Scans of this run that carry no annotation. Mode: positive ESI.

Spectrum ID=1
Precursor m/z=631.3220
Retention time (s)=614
124.085 : 559
175.138 : 999
211.109 : 740
237.133 : 980
267.204 : 619
299.162 : 840
334.147 : 799
334.159 : 720
368.235 : 779
501.424 : 639
581.302 : 600
590.300 : 879
600.370 : 860
613.297 : 580

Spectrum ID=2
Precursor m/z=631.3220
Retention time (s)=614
196.135 : 564
209.095 : 349
211.111 : 530
213.097 : 530
236.083 : 421
318.122 : 650
335.154 : 481
349.214 : 999
365.167 : 458
429.130 : 783
445.228 : 397
585.381 : 542
600.377 : 397
603.308 : 590

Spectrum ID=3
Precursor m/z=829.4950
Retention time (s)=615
265.106 : 18
309.170 : 22
444.171 : 19
448.258 : 20
467.218 : 47
483.181 : 39
505.127 : 19
657.092 : 30
699.940 : 22
703.289 : 30
766.357 : 21
771.476 : 48
788.277 : 19
829.497 : 999

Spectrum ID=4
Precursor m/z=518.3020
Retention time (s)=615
109.101 : 473
171.099 : 753
203.119 : 736
223.066 : 666
225.128 : 876
234.185 : 491
261.169 : 508
284.180 : 578
289.689 : 771
366.149 : 666
398.452 : 491
438.160 : 999
461.276 : 578
501.357 : 596

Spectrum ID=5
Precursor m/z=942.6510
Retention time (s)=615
221.142 : 28
291.232 : 35
295.173 : 31
392.307 : 28
551.324 : 47
569.115 : 31
617.426 : 29
714.355 : 33
835.803 : 28
860.925 : 30
902.253 : 31
925.595 : 56
926.622 : 48
942.644 : 999

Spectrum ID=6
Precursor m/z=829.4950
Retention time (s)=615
277.180 : 486
392.983 : 500
467.201 : 661
483.174 : 810
484.279 : 446
529.965 : 446
637.427 : 473
658.686 : 446
747.269 : 392
758.117 : 446
785.738 : 418
789.259 : 999
789.301 : 500
812.417 : 661

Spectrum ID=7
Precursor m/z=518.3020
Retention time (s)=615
165.095 : 444
200.211 : 740
247.178 : 444
284.105 : 536
312.182 : 629
315.179 : 610
325.265 : 462
335.160 : 981
377.299 : 703
451.237 : 573
458.367 : 444
477.287 : 999
504.265 : 795
509.288 : 685

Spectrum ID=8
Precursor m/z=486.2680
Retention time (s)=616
89.061 : 75
121.066 : 79
176.093 : 65
191.112 : 88
199.057 : 65
202.963 : 221
220.979 : 103
232.169 : 86
283.194 : 140
310.155 : 65
365.138 : 366
365.150 : 999
371.162 : 157
444.288 : 69

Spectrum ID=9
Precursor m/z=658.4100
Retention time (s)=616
121.066 : 361
133.083 : 803
221.142 : 608
352.136 : 999
362.186 : 464
371.157 : 371
371.175 : 504
405.285 : 577
467.308 : 443
485.287 : 422
485.781 : 412
505.297 : 556
561.234 : 412
613.350 : 670

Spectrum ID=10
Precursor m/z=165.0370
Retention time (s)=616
109.072 : 170
115.055 : 170
123.089 : 358
124.047 : 170
124.086 : 999
136.095 : 207
139.048 : 170
139.058 : 358
140.059 : 405
163.050 : 358

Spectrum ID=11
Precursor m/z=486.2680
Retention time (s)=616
147.080 : 57
202.963 : 221
220.973 : 185
220.985 : 56
248.214 : 56
287.093 : 48
292.247 : 96
355.283 : 54
365.149 : 999
371.159 : 56
377.223 : 51
383.157 : 60
445.297 : 119
458.306 : 73

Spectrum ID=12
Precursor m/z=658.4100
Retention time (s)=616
125.137 : 36
311.168 : 46
313.177 : 37
364.285 : 36
385.199 : 37
404.226 : 45
415.294 : 61
451.251 : 45
485.295 : 65
485.790 : 48
495.258 : 45
575.134 : 39
618.924 : 65
658.419 : 999

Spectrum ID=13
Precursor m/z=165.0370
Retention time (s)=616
84.962 : 330
91.052 : 165
124.017 : 357
124.101 : 999
137.068 : 202
139.056 : 266
140.050 : 238
148.095 : 321
148.113 : 183
150.033 : 284
163.054 : 174
163.060 : 247

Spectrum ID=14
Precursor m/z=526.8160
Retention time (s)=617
89.062 : 736
133.084 : 999
136.023 : 205
177.124 : 269
247.208 : 234
248.157 : 238
312.107 : 230
327.161 : 234
335.178 : 226
451.237 : 251
454.281 : 201
487.191 : 230
487.227 : 854
487.245 : 535

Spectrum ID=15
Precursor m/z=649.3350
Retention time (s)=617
241.204 : 999
265.106 : 390
281.190 : 482
286.084 : 356
297.184 : 540
313.182 : 344
336.197 : 413
342.258 : 505
362.196 : 494
395.178 : 379
414.844 : 356
568.131 : 551
618.242 : 402
631.334 : 582

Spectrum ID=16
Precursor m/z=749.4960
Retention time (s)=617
87.045 : 141
89.062 : 396
131.073 : 221
133.085 : 999
133.094 : 282
172.103 : 192
177.111 : 283
177.121 : 382
239.159 : 158
247.206 : 232
291.229 : 343
292.239 : 155
335.267 : 132
336.281 : 186

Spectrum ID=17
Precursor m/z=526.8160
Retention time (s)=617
89.059 : 605
121.063 : 596
133.090 : 834
144.076 : 911
165.097 : 351
166.092 : 808
196.111 : 364
247.205 : 449
291.238 : 537
371.174 : 330
407.209 : 377
487.224 : 999
487.242 : 324
525.283 : 313

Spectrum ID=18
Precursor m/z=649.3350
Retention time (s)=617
192.149 : 999
205.120 : 695
267.148 : 804
277.182 : 717
279.168 : 652
334.244 : 825
353.175 : 869
403.789 : 999
430.767 : 760
511.241 : 695
613.353 : 674
632.348 : 717
634.318 : 913
639.874 : 869

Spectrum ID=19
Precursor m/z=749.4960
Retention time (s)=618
89.058 : 407
131.072 : 293
133.085 : 999
133.096 : 227
165.097 : 581
175.100 : 251
177.117 : 473
191.110 : 148
255.158 : 145
273.227 : 249
291.233 : 821
292.228 : 185
335.251 : 163
336.263 : 229

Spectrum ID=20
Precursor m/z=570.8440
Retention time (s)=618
71.089 : 264
89.060 : 292
121.072 : 289
133.087 : 538
144.076 : 999
166.089 : 688
210.142 : 264
232.137 : 305
248.210 : 271
291.228 : 263
363.178 : 261
407.203 : 464
451.234 : 411
495.258 : 483

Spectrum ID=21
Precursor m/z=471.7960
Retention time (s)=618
58.041 : 36
89.061 : 60
121.066 : 45
121.074 : 31
124.078 : 32
133.087 : 42
145.068 : 39
242.127 : 89
349.171 : 999
350.174 : 313
371.164 : 81
391.179 : 35
391.195 : 57
427.233 : 34

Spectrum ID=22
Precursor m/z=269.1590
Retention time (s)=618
131.085 : 116
142.080 : 239
143.082 : 158
143.090 : 184
145.100 : 167
157.102 : 285
169.101 : 342
171.108 : 119
185.096 : 325
195.117 : 142
195.126 : 113
209.133 : 168
228.235 : 999
229.232 : 109

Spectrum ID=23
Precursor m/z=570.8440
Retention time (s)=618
85.107 : 380
89.063 : 264
121.065 : 324
133.087 : 999
144.077 : 902
144.082 : 476
166.088 : 256
177.116 : 464
188.102 : 383
232.136 : 257
247.206 : 558
267.190 : 260
371.170 : 250
451.218 : 423

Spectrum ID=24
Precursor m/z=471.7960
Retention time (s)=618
121.065 : 140
133.086 : 62
165.089 : 40
191.149 : 36
247.202 : 41
271.148 : 55
315.197 : 49
349.168 : 999
350.172 : 250
350.187 : 117
371.162 : 44
390.199 : 118
391.208 : 80
441.761 : 48

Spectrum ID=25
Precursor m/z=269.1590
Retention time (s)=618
142.079 : 870
143.086 : 679
145.104 : 514
157.098 : 592
169.103 : 670
171.102 : 483
171.113 : 380
180.089 : 258
185.095 : 726
186.102 : 248
197.138 : 271
209.137 : 270
228.231 : 999
228.246 : 335

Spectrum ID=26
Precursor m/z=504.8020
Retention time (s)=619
89.060 : 778
133.088 : 999
144.079 : 787
166.100 : 415
177.116 : 363
211.114 : 478
291.230 : 675
383.118 : 556
407.196 : 422
407.213 : 601
424.149 : 465
451.223 : 577
451.239 : 635
495.259 : 951

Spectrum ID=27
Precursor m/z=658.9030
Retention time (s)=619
89.060 : 595
133.094 : 892
196.118 : 820
221.141 : 820
254.143 : 773
291.229 : 844
311.180 : 737
361.113 : 737
390.700 : 678
471.771 : 761
485.284 : 678
485.792 : 713
489.366 : 999
617.364 : 904

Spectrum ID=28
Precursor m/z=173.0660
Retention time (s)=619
103.053 : 124
105.071 : 999
115.049 : 203
115.062 : 89
116.059 : 97
117.068 : 167
117.077 : 103
127.059 : 175
128.056 : 88
128.065 : 343
129.068 : 404
129.076 : 119
130.072 : 227
130.079 : 433

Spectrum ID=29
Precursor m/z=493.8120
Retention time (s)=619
73.028 : 269
89.060 : 495
117.094 : 281
121.062 : 670
133.088 : 999
247.213 : 431
281.188 : 269
291.229 : 245
329.122 : 287
369.142 : 263
379.184 : 568
453.893 : 407
457.281 : 275
475.953 : 389

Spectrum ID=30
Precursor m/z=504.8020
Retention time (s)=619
71.087 : 141
89.061 : 385
133.085 : 215
144.077 : 554
166.089 : 185
210.119 : 194
221.137 : 181
247.205 : 374
381.114 : 135
383.122 : 999
407.205 : 290
451.229 : 272
481.266 : 131
496.270 : 199

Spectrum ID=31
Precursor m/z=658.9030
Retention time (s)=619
144.080 : 999
149.102 : 512
211.110 : 555
247.203 : 597
291.227 : 581
319.174 : 410
363.186 : 427
451.228 : 589
485.295 : 786
485.805 : 615
495.247 : 623
551.249 : 615
614.336 : 606
629.424 : 657

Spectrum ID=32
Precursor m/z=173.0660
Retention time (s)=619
79.054 : 126
91.056 : 140
92.035 : 90
105.070 : 999
106.076 : 207
115.057 : 357
117.077 : 175
127.058 : 96
128.061 : 186
129.069 : 581
129.077 : 132
130.080 : 915
142.084 : 111
145.104 : 283

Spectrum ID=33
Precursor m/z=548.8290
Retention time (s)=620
89.062 : 798
133.085 : 999
133.092 : 314
144.076 : 798
165.101 : 235
166.089 : 325
226.119 : 264
247.146 : 251
247.218 : 431
408.213 : 229
451.230 : 551
495.255 : 570
531.309 : 312
531.325 : 235

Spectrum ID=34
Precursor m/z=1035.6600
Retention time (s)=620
281.199 : 14
576.257 : 8
692.358 : 7
743.159 : 20
794.709 : 10
817.180 : 10
874.799 : 8
887.445 : 13
893.489 : 7
977.506 : 8
989.801 : 10
1004.251 : 12
1025.816 : 24
1035.645 : 999

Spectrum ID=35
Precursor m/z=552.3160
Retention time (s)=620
89.061 : 183
171.068 : 176
211.114 : 837
243.089 : 317
265.216 : 485
305.160 : 225
355.189 : 999
374.302 : 225
450.299 : 274
467.151 : 190
471.172 : 183
492.426 : 183
526.311 : 520
534.297 : 260

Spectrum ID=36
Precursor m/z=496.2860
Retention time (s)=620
87.052 : 999
89.061 : 276
211.105 : 253
261.140 : 246
284.066 : 253
288.142 : 306
296.168 : 261
301.183 : 246
371.170 : 716
407.221 : 380
414.973 : 395
456.273 : 276
478.315 : 544
496.292 : 859

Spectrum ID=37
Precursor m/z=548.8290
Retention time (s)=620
89.062 : 516
133.090 : 352
144.075 : 872
166.091 : 650
177.112 : 457
188.106 : 651
247.205 : 801
247.219 : 533
248.134 : 367
292.234 : 352
407.218 : 444
451.236 : 594
495.260 : 387
531.312 : 999

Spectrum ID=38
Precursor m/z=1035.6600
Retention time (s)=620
357.229 : 14
547.308 : 13
554.356 : 17
662.884 : 14
769.795 : 16
856.500 : 14
868.715 : 18
907.139 : 16
914.788 : 21
993.542 : 15
994.000 : 16
1000.485 : 20
1032.336 : 26
1035.646 : 999

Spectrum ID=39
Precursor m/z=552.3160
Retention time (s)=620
178.086 : 359
189.125 : 336
211.112 : 999
211.214 : 250
249.222 : 258
309.122 : 367
317.181 : 195
337.098 : 320
405.251 : 234
414.188 : 336
463.251 : 250
494.174 : 211
502.323 : 281
526.311 : 446

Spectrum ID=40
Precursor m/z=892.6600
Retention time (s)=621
83.088 : 101
117.086 : 128
117.092 : 445
117.098 : 121
175.134 : 395
233.166 : 84
233.184 : 104
349.261 : 185
350.264 : 91
407.295 : 95
407.324 : 114
581.442 : 89
876.533 : 91
892.667 : 999

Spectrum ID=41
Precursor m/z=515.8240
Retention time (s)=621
89.062 : 573
133.083 : 436
188.086 : 464
192.108 : 549
305.044 : 520
334.246 : 535
335.195 : 999
371.158 : 506
435.121 : 478
435.156 : 633
475.308 : 535
475.358 : 633
498.378 : 535
507.260 : 520

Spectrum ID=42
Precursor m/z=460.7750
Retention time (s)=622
71.088 : 400
89.060 : 473
89.064 : 796
107.054 : 358
119.092 : 431
133.091 : 999
179.077 : 431
221.147 : 347
234.147 : 326
331.331 : 305
363.310 : 505
378.971 : 473
380.100 : 410
416.290 : 431

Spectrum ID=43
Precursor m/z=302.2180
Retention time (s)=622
84.962 : 277
109.105 : 509
121.039 : 324
121.096 : 287
121.103 : 379
187.082 : 370
187.155 : 638
189.089 : 398
231.108 : 398
233.133 : 333
258.221 : 351
262.203 : 999
272.159 : 610
285.110 : 287

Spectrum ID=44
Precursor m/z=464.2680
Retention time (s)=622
89.060 : 56
161.046 : 43
210.093 : 43
230.205 : 46
251.121 : 47
303.200 : 61
383.202 : 63
385.286 : 999
385.303 : 551
399.247 : 50
407.033 : 46
409.157 : 67
423.271 : 82
464.266 : 107

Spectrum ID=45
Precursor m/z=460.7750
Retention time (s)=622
71.084 : 883
87.048 : 767
147.001 : 650
149.126 : 627
259.244 : 767
263.210 : 581
263.246 : 581
283.167 : 999
295.155 : 720
332.119 : 627
332.937 : 767
376.328 : 767
420.179 : 767
437.882 : 581

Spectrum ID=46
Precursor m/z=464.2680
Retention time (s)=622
101.064 : 146
203.126 : 70
213.076 : 56
217.157 : 44
237.136 : 54
250.743 : 53
305.099 : 61
341.263 : 48
385.295 : 999
417.268 : 126
424.265 : 51
441.297 : 49
446.272 : 70
464.269 : 70

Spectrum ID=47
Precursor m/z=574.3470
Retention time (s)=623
87.049 : 149
129.071 : 106
215.177 : 139
279.091 : 133
279.208 : 280
296.215 : 133
350.162 : 103
359.215 : 262
371.161 : 119
373.161 : 113
489.283 : 189
534.356 : 999
536.574 : 146
539.186 : 116

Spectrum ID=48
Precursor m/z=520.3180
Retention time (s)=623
151.080 : 437
209.170 : 437
249.201 : 210
281.047 : 319
282.060 : 336
321.152 : 210
397.150 : 260
410.206 : 453
439.163 : 420
470.570 : 277
479.257 : 627
479.293 : 445
479.322 : 999
481.210 : 218

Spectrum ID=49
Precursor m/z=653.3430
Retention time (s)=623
283.223 : 52
295.179 : 58
319.176 : 49
331.134 : 45
371.157 : 45
375.899 : 115
384.145 : 54
412.321 : 48
484.290 : 52
495.167 : 49
509.247 : 54
568.049 : 52
610.213 : 106
653.347 : 999

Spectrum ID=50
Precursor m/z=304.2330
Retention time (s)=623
79.061 : 611
88.068 : 999
125.103 : 462
129.071 : 555
133.087 : 518
135.120 : 796
149.131 : 500
162.134 : 555
176.000 : 648
217.156 : 462
251.981 : 462
275.177 : 833
275.229 : 555
286.196 : 462

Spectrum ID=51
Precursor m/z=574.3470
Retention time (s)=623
101.063 : 182
178.130 : 123
223.120 : 153
236.120 : 147
261.120 : 118
279.167 : 118
279.206 : 105
285.221 : 118
533.310 : 115
533.331 : 137
534.322 : 118
534.348 : 685
534.370 : 999
535.366 : 118

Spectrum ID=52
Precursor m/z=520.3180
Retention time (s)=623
211.116 : 501
222.185 : 385
281.052 : 404
281.191 : 347
297.088 : 501
321.133 : 385
367.144 : 423
395.158 : 347
438.156 : 999
438.173 : 382
440.160 : 414
480.242 : 414
503.390 : 433
520.310 : 644

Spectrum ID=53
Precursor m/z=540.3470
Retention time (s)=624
166.103 : 92
227.107 : 873
227.120 : 164
237.166 : 999
238.173 : 137
251.188 : 74
269.199 : 99
296.200 : 72
297.185 : 970
298.188 : 203
341.178 : 123
441.799 : 76
499.298 : 95
540.348 : 319

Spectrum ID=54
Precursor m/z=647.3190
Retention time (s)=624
99.084 : 555
180.108 : 539
230.115 : 507
267.190 : 777
293.158 : 492
349.285 : 507
351.197 : 777
353.192 : 523
372.236 : 492
438.288 : 888
491.270 : 586
535.984 : 999
549.268 : 666
566.063 : 586

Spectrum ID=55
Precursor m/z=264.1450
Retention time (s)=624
120.081 : 307
149.025 : 427
157.105 : 325
171.118 : 469
182.095 : 352
193.093 : 295
194.095 : 513
194.103 : 486
208.117 : 999
221.107 : 354
221.116 : 541
221.124 : 484
222.101 : 349
250.139 : 468

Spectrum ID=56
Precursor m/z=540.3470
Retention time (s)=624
133.088 : 83
227.107 : 718
227.123 : 164
237.165 : 383
237.176 : 145
238.170 : 201
241.124 : 95
251.185 : 74
269.194 : 211
279.172 : 145
297.186 : 999
298.189 : 179
506.449 : 72
522.363 : 79

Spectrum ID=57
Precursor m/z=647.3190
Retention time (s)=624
89.066 : 835
237.159 : 770
258.954 : 426
279.169 : 409
293.159 : 426
297.193 : 746
304.088 : 819
308.151 : 720
337.163 : 409
352.164 : 409
353.169 : 753
447.258 : 458
549.229 : 671
617.396 : 999

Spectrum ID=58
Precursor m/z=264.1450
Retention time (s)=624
149.028 : 333
194.090 : 558
194.101 : 583
195.098 : 402
195.117 : 361
196.113 : 396
196.129 : 458
208.098 : 306
208.107 : 436
208.116 : 312
221.121 : 617
222.132 : 430
236.119 : 604
249.149 : 999

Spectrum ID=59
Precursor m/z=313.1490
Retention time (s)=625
143.090 : 129
190.102 : 127
197.105 : 287
198.105 : 89
198.114 : 109
203.111 : 146
211.113 : 999
212.112 : 218
225.092 : 95
231.047 : 84
253.107 : 141
278.184 : 126
295.201 : 95
296.158 : 140

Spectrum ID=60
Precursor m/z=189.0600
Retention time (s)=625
91.056 : 182
103.055 : 226
105.071 : 999
115.059 : 569
117.067 : 223
128.059 : 884
128.067 : 853
129.065 : 325
130.074 : 374
130.081 : 249
131.083 : 241
143.094 : 175
145.103 : 197
146.105 : 153

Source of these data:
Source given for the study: cover crops
Preparation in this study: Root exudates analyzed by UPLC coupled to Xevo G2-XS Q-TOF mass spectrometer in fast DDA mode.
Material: root exudate
Data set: CoverCrop RootExudates LCMS/MS DDA
Accession: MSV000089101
